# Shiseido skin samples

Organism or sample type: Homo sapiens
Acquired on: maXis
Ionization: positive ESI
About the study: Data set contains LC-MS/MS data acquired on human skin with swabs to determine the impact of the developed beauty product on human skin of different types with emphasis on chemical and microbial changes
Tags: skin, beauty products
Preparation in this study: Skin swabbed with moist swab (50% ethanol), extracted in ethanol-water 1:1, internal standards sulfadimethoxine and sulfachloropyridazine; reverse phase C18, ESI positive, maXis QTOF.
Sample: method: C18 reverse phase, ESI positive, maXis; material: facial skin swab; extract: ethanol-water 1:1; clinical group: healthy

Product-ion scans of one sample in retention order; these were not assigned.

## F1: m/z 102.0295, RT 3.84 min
mz = { 79.017, 88.021, 97.028, 99.529 };
int = { 448, 1000, 533, 842 };

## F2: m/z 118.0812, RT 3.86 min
mz = { 99.948, 100.023, 100.076, 101.028 };
int = { 781, 723, 657, 1000 };

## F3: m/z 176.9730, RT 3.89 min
mz = { 115.985, 133.975, 140.959 };
int = { 496, 361, 1000 };

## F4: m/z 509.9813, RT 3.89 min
mz = { 240.019, 293.901, 297.873, 301.037, 316.857, 327.918, 341.928, 348.431, 354.898, 368.851, 405.912, 412.826, 414.980, 420.790, 424.518, 426.330, 426.803, 431.933, 444.542, 452.852, 453.948, 461.854, 476.948, 483.880, 498.507, 500.507, 507.491, 508.002 };
int = { 261, 333, 362, 223, 258, 214, 170, 267, 349, 208, 195, 123, 164, 167, 358, 274, 245, 274, 271, 223, 79, 154, 271, 97, 1000, 358, 975, 490 };

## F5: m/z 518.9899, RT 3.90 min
mz = { 249.901, 250.913, 256.968, 272.884, 274.850, 293.335, 297.931, 315.356, 320.930, 323.885, 334.853, 354.163, 408.357, 433.932, 451.500, 454.131, 459.458, 483.876, 498.493, 500.866, 501.053, 501.444, 502.825, 507.492, 507.659, 508.506, 511.017, 516.507 };
int = { 210, 97, 188, 160, 309, 152, 243, 213, 298, 182, 315, 191, 332, 124, 157, 351, 204, 188, 983, 97, 227, 232, 160, 1000, 171, 177, 235, 254 };

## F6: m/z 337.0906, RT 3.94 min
mz = { 209.109, 273.886, 283.022, 292.909, 312.942, 320.977, 326.890, 330.919 };
int = { 1000, 634, 471, 461, 596, 702, 529, 798 };

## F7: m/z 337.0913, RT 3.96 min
mz = { 99.081, 196.906, 225.852, 257.094, 262.888, 263.287, 271.877, 274.967, 280.019, 290.898, 294.966, 300.888, 303.080, 306.900, 311.359, 317.380, 319.250, 319.292, 324.914, 335.178 };
int = { 831, 441, 153, 661, 1000, 153, 831, 458, 636, 789, 780, 687, 348, 432, 407, 534, 161, 687, 755, 517 };

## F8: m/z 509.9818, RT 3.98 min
mz = { 232.068, 321.921, 341.944, 357.814, 389.201, 397.890, 400.796, 405.007, 407.867, 424.980, 442.919, 443.162, 445.846, 453.792, 454.929, 464.027, 467.842, 474.801, 482.894, 496.780, 498.493, 498.869, 499.141, 500.675, 507.498, 507.810, 508.291 };
int = { 124, 230, 74, 97, 45, 129, 172, 93, 136, 217, 54, 43, 101, 117, 99, 160, 172, 95, 118, 66, 623, 183, 122, 192, 1000, 66, 27 };

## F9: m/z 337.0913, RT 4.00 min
mz = { 151.075, 194.053, 205.910, 254.867, 259.935, 262.912, 275.198, 278.911, 290.891, 295.194, 298.218, 299.910, 307.843, 308.907, 310.904, 312.912, 318.126, 321.947, 335.238 };
int = { 1000, 587, 884, 463, 421, 917, 413, 611, 579, 554, 190, 752, 562, 884, 430, 322, 149, 537, 951 };

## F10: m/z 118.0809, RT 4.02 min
mz = { 118.084, 118.125 };
int = { 1000, 249 };

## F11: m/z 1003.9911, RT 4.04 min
mz = { 156.043, 157.090, 188.231, 200.820, 233.918, 235.129, 277.185, 413.236, 481.330, 491.787, 588.254, 699.146, 786.624, 810.958, 832.649, 843.719, 859.613, 890.157, 926.755, 943.997, 944.457, 945.025, 945.260, 945.977, 947.004, 972.363 };
int = { 40, 105, 40, 42, 187, 172, 205, 78, 149, 160, 192, 218, 192, 198, 212, 111, 216, 163, 169, 1000, 56, 218, 60, 169, 98, 60 };

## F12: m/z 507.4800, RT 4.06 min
mz = { 239.066, 243.018, 249.935, 275.045, 283.908, 284.185, 285.861, 303.848, 340.388, 350.935, 357.897, 359.262, 370.877, 382.870, 395.344, 410.361, 411.822, 418.874, 432.856, 438.813, 445.341, 446.138, 450.504, 451.805, 454.928, 472.780, 478.931, 505.273 };
int = { 643, 522, 565, 652, 478, 461, 513, 948, 739, 661, 739, 469, 417, 600, 791, 774, 783, 861, 539, 469, 496, 478, 1000, 1000, 417, 670, 878, 496 };

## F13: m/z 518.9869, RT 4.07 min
mz = { 206.013, 250.983, 294.933, 297.843, 312.807, 324.953, 350.974, 386.475, 397.892, 404.493, 416.842, 417.852, 431.938, 442.906, 445.021, 472.943, 483.038, 489.987, 498.489, 499.806, 507.494, 507.550, 507.816, 507.991, 509.984, 513.996, 516.495, 516.537 };
int = { 153, 122, 139, 120, 95, 155, 72, 108, 182, 128, 153, 117, 110, 113, 83, 201, 140, 115, 428, 135, 1000, 207, 153, 126, 261, 131, 219, 187 };

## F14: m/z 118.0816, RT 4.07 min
mz = { 100.022, 118.084 };
int = { 121, 1000 };

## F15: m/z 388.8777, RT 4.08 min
mz = { 151.038, 238.869, 255.874, 274.887, 290.911, 292.905, 298.835, 303.190, 308.902, 310.912, 310.993, 311.892, 313.977, 314.858, 317.851, 328.942, 334.826, 336.846, 340.225, 341.241, 350.900, 352.875, 357.034, 368.888, 370.874, 372.903, 387.249, 387.277 };
int = { 637, 597, 782, 581, 387, 629, 806, 838, 984, 540, 798, 927, 556, 339, 339, 694, 387, 669, 452, 435, 540, 637, 766, 855, 476, 1000, 484, 452 };

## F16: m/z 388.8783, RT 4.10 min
mz = { 109.888, 225.093, 233.901, 255.944, 269.917, 285.852, 292.888, 293.043, 298.845, 310.913, 317.914, 334.866, 335.048, 336.856, 340.878, 341.867, 341.946, 342.375, 343.042, 368.862, 369.378, 370.878, 372.895, 372.993, 387.207 };
int = { 92, 449, 326, 602, 82, 454, 439, 337, 332, 408, 352, 265, 362, 408, 378, 531, 265, 602, 291, 245, 352, 1000, 383, 189, 500 };

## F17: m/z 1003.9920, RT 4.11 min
mz = { 84.922, 430.116, 491.294, 533.840, 564.268, 678.434, 690.672, 697.237, 725.991, 726.268, 790.139, 800.857, 845.794, 862.992, 868.594, 904.555, 922.032, 927.797, 943.998, 944.102, 944.983, 945.991, 947.022 };
int = { 109, 24, 156, 112, 21, 25, 109, 107, 93, 95, 93, 24, 25, 24, 75, 63, 71, 24, 1000, 230, 212, 129, 40 };

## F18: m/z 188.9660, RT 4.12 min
mz = { 125.984, 134.868, 144.002, 152.946, 170.959 };
int = { 410, 101, 1000, 376, 416 };

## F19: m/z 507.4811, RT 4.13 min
mz = { 149.046, 155.106, 193.830, 248.931, 250.915, 256.956, 285.858, 316.755, 323.844, 384.258, 388.895, 395.484, 398.882, 412.978, 418.851, 423.319, 425.497, 428.857, 434.827, 438.773, 476.025, 488.860, 490.831, 498.502, 499.127, 499.800, 505.332 };
int = { 413, 340, 53, 121, 252, 267, 374, 87, 374, 180, 422, 1000, 388, 403, 388, 476, 461, 432, 631, 364, 112, 500, 223, 952, 655, 417, 403 };

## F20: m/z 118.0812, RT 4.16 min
mz = { 82.049, 95.014, 100.021, 116.003 };
int = { 210, 790, 830, 1000 };

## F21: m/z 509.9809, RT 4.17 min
mz = { 117.995, 136.002, 168.097, 229.915, 250.997, 251.762, 256.969, 269.057, 321.931, 337.803, 341.932, 367.903, 368.877, 391.379, 397.850, 413.938, 433.930, 434.787, 436.801, 440.830, 456.845, 480.816, 488.908, 498.499, 498.997, 507.498, 507.812, 508.007 };
int = { 312, 168, 47, 47, 142, 47, 136, 47, 194, 252, 213, 102, 252, 194, 176, 94, 231, 207, 147, 207, 181, 171, 50, 150, 210, 1000, 165, 415 };

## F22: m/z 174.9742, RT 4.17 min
mz = { 102.091, 132.034, 136.003, 138.964, 140.006, 161.009 };
int = { 745, 734, 225, 908, 1000, 877 };

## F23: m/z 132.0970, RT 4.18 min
mz = { 86.093, 113.952, 113.966, 123.032, 132.100 };
int = { 727, 373, 707, 813, 1000 };

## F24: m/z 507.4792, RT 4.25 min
mz = { 250.909, 295.018, 321.916, 323.992, 338.884, 339.972, 352.884, 358.944, 368.786, 377.884, 399.381, 403.798, 421.805, 431.512, 442.484, 442.846, 445.375, 446.846, 452.797, 456.836, 464.560, 464.896, 486.034, 488.864, 498.495, 498.962, 499.583, 499.655 };
int = { 504, 607, 628, 711, 649, 552, 531, 676, 449, 848, 152, 235, 386, 635, 573, 386, 435, 372, 517, 600, 124, 497, 462, 131, 1000, 621, 483, 138 };

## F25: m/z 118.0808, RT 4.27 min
mz = { 99.000 };
int = { 1000 };

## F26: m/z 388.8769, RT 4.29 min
mz = { 188.031, 220.847, 238.871, 266.175, 269.918, 292.900, 296.841, 297.888, 300.922, 314.861, 320.882, 324.886, 329.879, 330.849, 331.202, 334.862, 341.238, 346.225, 347.391, 351.878, 354.889, 368.241, 368.891, 370.884, 372.901, 372.938, 374.801, 376.866 };
int = { 226, 189, 348, 244, 281, 244, 213, 311, 259, 281, 326, 250, 274, 247, 183, 335, 201, 332, 259, 424, 213, 268, 259, 1000, 244, 219, 204, 305 };

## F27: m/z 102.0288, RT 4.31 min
mz = { 79.018, 88.022, 97.027 };
int = { 377, 639, 1000 };

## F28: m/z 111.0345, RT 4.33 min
mz = { 77.996, 79.017, 87.002, 88.021, 92.945, 96.005, 97.025, 108.029 };
int = { 323, 538, 359, 1000, 318, 229, 803, 103 };

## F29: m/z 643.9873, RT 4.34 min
mz = { 195.014, 328.303, 402.888, 404.791, 418.140, 428.816, 445.129, 457.872, 465.445, 469.162, 480.720, 487.885, 492.378, 498.079, 503.801, 508.249, 525.788, 528.429, 531.871, 546.808, 548.766, 556.000, 580.753, 581.421, 584.288, 589.864, 592.740, 619.851 };
int = { 500, 614, 645, 373, 203, 329, 323, 241, 1000, 297, 430, 804, 645, 386, 190, 196, 133, 582, 430, 424, 557, 456, 253, 506, 405, 595, 607, 367 };

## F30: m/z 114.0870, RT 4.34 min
mz = { 113.072, 114.090 };
int = { 259, 1000 };

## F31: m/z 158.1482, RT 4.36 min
mz = { 97.957, 102.089, 120.971, 131.964, 138.988, 140.999, 142.993 };
int = { 544, 370, 667, 138, 573, 1000, 754 };

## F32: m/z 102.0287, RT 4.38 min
mz = { 79.015, 84.958, 88.021, 97.026, 100.029 };
int = { 229, 150, 466, 1000, 108 };

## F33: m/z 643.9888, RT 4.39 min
mz = { 369.895, 382.885, 384.768, 394.364, 449.821, 450.825, 474.823, 478.046, 508.742, 515.748, 534.994, 537.780, 576.055, 580.202, 590.726, 591.729, 605.977, 629.751, 641.054 };
int = { 167, 944, 917, 1000, 824, 842, 805, 194, 222, 370, 481, 537, 130, 704, 250, 463, 871, 454, 852 };

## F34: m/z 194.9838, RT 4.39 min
mz = { 107.082, 158.967, 159.044, 174.987, 175.981, 176.119, 176.979, 178.839, 180.924 };
int = { 90, 190, 286, 157, 274, 292, 1000, 96, 235 };

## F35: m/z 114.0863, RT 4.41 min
mz = { 106.496, 107.938 };
int = { 1000, 889 };

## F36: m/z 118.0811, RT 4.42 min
mz = { 80.527, 115.508 };
int = { 413, 1000 };

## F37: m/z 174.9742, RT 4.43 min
mz = { 154.960, 156.965, 172.965 };
int = { 1000, 523, 601 };

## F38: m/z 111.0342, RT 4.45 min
mz = { 79.016, 88.022, 92.940, 100.030 };
int = { 605, 1000, 959, 677 };

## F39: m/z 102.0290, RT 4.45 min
mz = { 78.998, 84.952, 88.025, 97.027 };
int = { 1000, 493, 558, 761 };

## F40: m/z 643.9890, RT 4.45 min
mz = { 153.009, 281.104, 323.230, 408.833, 421.424, 431.346, 462.792, 468.335, 473.153, 527.273, 533.727, 539.667, 551.411, 555.853, 564.738, 583.182, 628.740, 641.989 };
int = { 202, 298, 191, 170, 191, 191, 777, 979, 1000, 979, 394, 968, 787, 617, 596, 511, 585, 670 };

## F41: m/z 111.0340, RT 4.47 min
mz = { 74.979, 79.017, 84.956, 87.003, 88.022, 100.035, 102.032, 105.015 };
int = { 587, 592, 483, 557, 1000, 547, 597, 547 };

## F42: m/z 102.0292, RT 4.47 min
mz = { 79.018, 84.962, 87.999, 88.022, 90.918, 97.016, 98.912 };
int = { 511, 317, 362, 1000, 81, 864, 299 };

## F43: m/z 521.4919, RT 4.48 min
mz = { 117.994, 176.975, 202.109, 257.094, 330.957, 338.118, 342.853, 361.983, 386.870, 387.116, 395.979, 410.475, 410.848, 414.857, 434.854, 442.494, 451.495, 459.015, 459.321, 489.487, 498.492, 502.791, 507.492, 507.994, 509.507, 509.998, 513.847, 516.499 };
int = { 239, 241, 169, 180, 225, 209, 188, 249, 217, 228, 357, 247, 233, 201, 169, 391, 241, 319, 206, 260, 351, 327, 1000, 333, 190, 228, 209, 236 };

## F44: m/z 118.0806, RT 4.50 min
mz = { 78.999 };
int = { 1000 };

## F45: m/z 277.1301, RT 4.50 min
mz = { 168.850, 212.922, 230.997, 249.141, 259.085, 264.956 };
int = { 178, 782, 960, 317, 921, 1000 };

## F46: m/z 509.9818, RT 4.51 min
mz = { 133.091, 140.065, 192.151, 321.920, 327.879, 330.845, 378.840, 391.972, 408.835, 416.821, 418.787, 420.864, 424.475, 448.843, 451.493, 452.506, 454.917, 464.310, 464.826, 483.882, 485.034, 485.800, 491.267, 498.487, 498.994, 507.491, 508.002, 508.366 };
int = { 205, 219, 159, 126, 214, 321, 214, 175, 186, 189, 131, 159, 167, 197, 263, 159, 156, 186, 271, 131, 121, 142, 219, 707, 926, 1000, 449, 71 };

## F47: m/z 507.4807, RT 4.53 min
mz = { 229.917, 230.926, 248.999, 311.822, 321.204, 321.918, 321.939, 332.861, 360.867, 370.377, 370.867, 373.858, 381.385, 382.858, 393.296, 408.821, 436.772, 436.799, 439.018, 444.845, 450.841, 470.789, 486.830, 488.836, 489.388, 489.510, 498.489, 504.809 };
int = { 605, 886, 868, 561, 824, 807, 991, 631, 640, 745, 833, 815, 622, 737, 737, 850, 719, 649, 710, 588, 965, 622, 693, 614, 1000, 640, 789, 605 };

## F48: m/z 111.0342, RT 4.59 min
mz = { 79.015, 88.021, 96.009, 97.028 };
int = { 330, 1000, 386, 591 };

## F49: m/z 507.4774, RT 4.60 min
mz = { 175.988, 205.000, 229.919, 234.920, 245.934, 262.905, 267.852, 285.892, 297.011, 321.960, 329.890, 354.878, 359.252, 363.871, 374.017, 390.333, 400.852, 401.349, 401.852, 421.492, 442.841, 456.830, 485.422, 490.955, 491.008, 495.837, 498.490, 502.986 };
int = { 241, 244, 260, 264, 280, 384, 274, 378, 260, 274, 365, 251, 323, 329, 260, 287, 296, 414, 339, 332, 238, 254, 235, 296, 235, 241, 1000, 241 };

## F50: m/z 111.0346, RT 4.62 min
mz = { 77.989, 79.017, 88.023, 90.981, 99.018 };
int = { 448, 776, 1000, 43, 473 };

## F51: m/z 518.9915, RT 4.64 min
mz = { 150.970, 175.978, 228.909, 229.923, 242.894, 275.865, 291.941, 294.825, 329.806, 360.834, 368.877, 413.904, 420.837, 424.479, 427.875, 429.887, 445.906, 451.945, 455.785, 464.501, 470.991, 473.056, 496.964, 498.495, 498.993, 507.492, 512.105, 516.505 };
int = { 158, 173, 251, 284, 181, 168, 238, 176, 173, 323, 163, 176, 282, 220, 292, 307, 181, 194, 318, 261, 178, 178, 251, 1000, 271, 442, 248, 403 };
